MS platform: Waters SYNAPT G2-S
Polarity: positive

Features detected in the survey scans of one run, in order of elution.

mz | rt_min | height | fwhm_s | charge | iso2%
195.123 | 11.59 | 4.2e2 | 9 | - | -
561.360 | 11.59 | 4.1e2 | 21 | - | -
594.456 | 11.59 | 4.1e2 | 24 | - | -
677.475 | 11.59 | 3.9e2 | 31 | - | -
728.601 | 11.59 | 3.9e2 | 21 | - | -
780.703 | 11.59 | 3.8e2 | 23 | - | -
177.112 | 11.59 | 3.8e2 | 41 | - | -
921.730 | 11.61 | 6.2e2 | 9 | - | -
848.773 | 11.61 | 4.9e2 | 6 | - | -
351.141 | 11.61 | 3.9e2 | 39 | - | -
638.392 | 11.61 | 3.6e2 | 30 | - | -
870.739 | 11.62 | 5.1e2 | 19 | - | -
764.557 | 11.62 | 3.6e2 | 34 | - | -
327.253 | 11.64 | 7.5e3 | 4 | - | -
1035.746 | 11.64 | 4.7e3 | 4 | 1 | 18
462.391 | 11.64 | 6.3e2 | 5 | - | -
827.641 | 11.64 | 4.9e2 | 13 | - | -
388.393 | 11.64 | 4.8e2 | 70 | - | -
489.295 | 11.64 | 4.2e2 | 10 | - | -
792.587 | 11.66 | 5.1e2 | 29 | - | -
689.523 | 11.66 | 4.0e2 | 16 | - | -
790.583 | 11.66 | 4.0e2 | 13 | 1 | -
640.586 | 11.67 | 4.7e3 | 6 | 1 | 10
814.577 | 11.67 | 4.4e2 | 8 | - | -
723.550 | 11.69 | 5.9e2 | 11 | - | -
601.432 | 11.69 | 5.5e2 | 14 | - | -
621.362 | 11.69 | 5.4e2 | 82 | - | -
638.554 | 11.69 | 4.5e2 | 9 | - | -
666.600 | 11.71 | 7.6e2 | 7 | 1 | -
638.483 | 11.71 | 5.6e2 | 31 | - | -
720.523 | 11.71 | 4.8e2 | 26 | - | -
702.537 | 11.71 | 4.0e2 | 35 | - | -
664.459 | 11.71 | 3.9e2 | 8 | - | -
527.347 | 11.73 | 5.4e2 | 5 | - | -
866.691 | 11.73 | 5.1e2 | 16 | 1 | -
526.430 | 11.73 | 4.6e2 | 24 | - | -
856.685 | 11.73 | 4.5e2 | 16 | - | -
689.473 | 11.73 | 4.3e2 | 15 | - | -
746.538 | 11.73 | 4.2e2 | 31 | - | -
717.564 | 11.73 | 3.9e2 | 51 | - | -
313.185 | 11.73 | 3.6e2 | 37 | - | -
722.550 | 11.74 | 1.8e3 | 13 | 2 | -
666.639 | 11.74 | 7.6e2 | 11 | 1 | -
864.676 | 11.74 | 6.0e2 | 11 | 1 | -
694.548 | 11.74 | 4.0e2 | 20 | - | -
994.738 | 11.74 | 4.0e2 | 12 | - | -
947.751 | 11.74 | 3.7e2 | 19 | - | -
822.665 | 11.74 | 3.7e2 | 19 | - | -
761.566 | 11.74 | 3.6e2 | 36 | - | -
922.739 | 11.74 | 3.6e2 | 6 | - | -
610.576 | 11.76 | 1.1e3 | 7 | 1 | -
950.711 | 11.76 | 6.0e2 | 9 | 1 | -
402.357 | 11.76 | 5.4e2 | 62 | - | -
728.598 | 11.76 | 5.4e2 | 4 | - | -
892.672 | 11.76 | 4.6e2 | 30 | 1 | -
733.569 | 11.76 | 4.3e2 | 13 | - | -
766.692 | 11.76 | 4.2e2 | 29 | - | -
590.595 | 11.76 | 4.1e2 | 6 | - | -
556.442 | 11.78 | 4.1e2 | 30 | - | -
801.702 | 11.78 | 3.5e2 | 10 | - | -
574.542 | 11.79 | 3.9e2 | 10 | - | -
719.525 | 11.81 | 5.4e2 | 36 | - | -
801.631 | 11.81 | 4.2e2 | 12 | - | -
794.727 | 11.83 | 5.0e2 | 6 | - | -
946.754 | 11.83 | 4.6e2 | 36 | - | -
895.713 | 11.83 | 4.6e2 | 23 | - | -
782.729 | 11.83 | 4.2e2 | 8 | - | -
902.729 | 11.83 | 4.1e2 | 22 | - | -
683.513 | 11.83 | 4.1e2 | 57 | - | -
754.689 | 11.83 | 3.8e2 | 10 | - | -
717.503 | 11.83 | 3.8e2 | 20 | - | -
701.528 | 11.83 | 3.7e2 | 16 | - | -
796.742 | 11.86 | 1.2e3 | 6 | - | -
817.663 | 11.86 | 1.1e3 | 15 | - | -
808.736 | 11.86 | 1.0e3 | 15 | - | -
829.667 | 11.86 | 9.4e2 | 8 | - | -
906.685 | 11.86 | 9.0e2 | 13 | 1 | -
666.603 | 11.86 | 8.5e2 | 25 | - | -
844.685 | 11.86 | 8.4e2 | 18 | 1 | -
826.624 | 11.86 | 8.2e2 | 40 | 1 | -
489.286 | 11.86 | 7.0e2 | 19 | - | -
789.633 | 11.86 | 6.4e2 | 23 | - | -
523.469 | 11.86 | 6.2e2 | 18 | - | -
821.740 | 11.86 | 6.1e2 | 21 | - | -
738.579 | 11.86 | 5.9e2 | 17 | - | -
795.725 | 11.86 | 5.7e2 | 10 | - | -
846.755 | 11.86 | 5.7e2 | 4 | - | -
269.100 | 11.86 | 5.6e2 | 17 | - | -
842.670 | 11.86 | 4.8e2 | 21 | - | -
853.720 | 11.86 | 4.8e2 | 10 | - | -
668.616 | 11.86 | 4.6e2 | 11 | - | -
787.683 | 11.86 | 4.6e2 | 14 | - | -
570.455 | 11.86 | 4.5e2 | 12 | - | -
866.685 | 11.86 | 4.3e2 | 22 | - | -
859.677 | 11.86 | 4.2e2 | 21 | - | -
783.722 | 11.86 | 4.0e2 | 34 | - | -
745.596 | 11.86 | 3.7e2 | 13 | - | -
414.269 | 11.86 | 3.7e2 | 13 | - | -
766.606 | 11.86 | 3.7e2 | 8 | - | -
884.752 | 11.86 | 3.6e2 | 37 | - | -
